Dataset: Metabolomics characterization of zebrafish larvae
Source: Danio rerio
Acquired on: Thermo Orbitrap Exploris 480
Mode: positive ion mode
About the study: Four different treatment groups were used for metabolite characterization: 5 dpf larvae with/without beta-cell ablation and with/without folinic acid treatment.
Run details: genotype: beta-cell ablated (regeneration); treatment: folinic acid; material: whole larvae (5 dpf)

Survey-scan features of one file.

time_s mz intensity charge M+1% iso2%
174 498.283 1.4e6 1 22 -
174 332.331 1.1e6 1 24 -
174 289.158 1.1e6 1 13 -
174 590.322 9.1e5 1 32 21
174 447.146 8.6e5 - - -
175 81.045 2.1e6 - - -
175 328.139 3.5e6 1 17 2
176 166.086 2.9e6 1 9 -
177 180.066 2.3e6 1 10 -
177 345.221 8.8e5 1 20 -
177 280.104 7.9e5 - - -
182 432.280 7.7e5 1 20 4
182 295.093 3.7e6 1 15 2
182 275.143 8.2e5 1 15 -
183 388.254 1.0e6 1 19 5
184 85.076 9.8e5 - - -
185 279.170 1.1e6 1 18 -
186 344.228 1.3e6 - - -
189 298.097 1.0e6 - - -
189 628.195 8.9e5 1 55 39
193 300.202 1.2e6 1 13 -
193 375.347 1.2e6 1 25 5
193 392.374 1.2e6 1 23 4
195 85.076 1.2e6 - - -
195 98.071 7.4e5 - - -
197 281.113 1.1e6 1 18 -
197 195.123 5.6e6 - - -
197 239.149 2.1e6 1 12 -
197 256.176 1.1e6 - - -
200 428.374 1.9e6 1 29 5
205 124.087 1.6e6 - - -
205 85.076 8.0e5 - - -
206 227.175 8.3e6 - - -
210 151.096 2.1e6 1 8 -
210 228.179 1.0e6 - - -
210 168.123 1.0e6 1 7 -
214 570.354 1.6e6 - - -
216 568.340 1.3e7 1 34 -
221 338.342 2.3e6 1 24 3
221 224.092 8.6e5 1 13 -
222 522.356 2.3e7 1 29 -
222 520.340 5.2e6 1 30 -
222 550.387 5.1e6 1 31 -
222 826.538 2.1e6 1 54 -
222 438.298 1.9e6 1 23 4
222 542.324 1.7e6 1 33 -
225 524.371 2.3e7 1 28 5
225 526.293 1.4e6 1 34 -
227 510.356 3.8e6 1 28 5
227 711.070 1.4e6 1 9 -
227 709.073 7.7e5 - - -
227 496.340 6.9e7 1 28 5
227 713.067 1.7e6 - - -
227 494.325 1.3e6 1 26 -
227 715.064 1.3e6 - - -
227 578.418 1.2e6 1 35 -
227 717.061 8.4e5 - - -
231 552.403 9.1e5 1 36 7
233 508.340 1.2e6 1 24 -
233 480.309 1.6e6 1 24 -
233 254.102 1.5e6 1 16 -
236 482.324 1.1e7 1 26 4
236 482.358 1.7e6 1 25 4
238 222.099 2.4e7 1 9 -
238 852.554 1.5e7 1 55 18
238 454.293 4.8e6 1 23 4
238 81.045 2.1e6 1 5 -
238 810.507 2.0e6 1 56 -
238 468.309 1.3e6 1 26 4
238 139.050 9.7e5 - - -
239 294.083 1.7e6 - - -
239 220.083 1.5e6 - - -
241 85.076 1.2e6 - - -
242 342.118 2.3e6 1 16 -
242 280.104 1.3e6 - - -
244 168.065 8.6e5 1 10 -
248 195.100 2.2e6 1 4 4
250 828.554 2.0e6 - - -
252 829.557 1.0e6 - - -
257 837.526 3.0e6 - - -
257 453.344 1.3e6 - - -
258 81.045 2.1e6 - - -
258 111.055 9.8e5 - - -
261 836.522 5.5e6 - - -
262 878.569 1.5e7 1 56 20
266 237.081 5.7e6 1 7 1
266 318.081 3.0e6 - - -
266 279.092 2.6e6 - - -
266 81.045 2.0e6 - - -
266 111.055 1.1e6 - - -
267 223.054 1.5e6 - - -
269 236.078 6.2e7 - - -
269 296.099 4.2e7 1 11 1
269 278.088 2.2e7 - - -
269 295.093 3.7e6 - - -
269 194.067 1.7e6 1 9 -
269 591.191 1.5e6 1 27 6
269 218.067 1.3e6 - - -
269 237.075 7.9e5 - - -
269 208.083 1.2e6 1 12 -
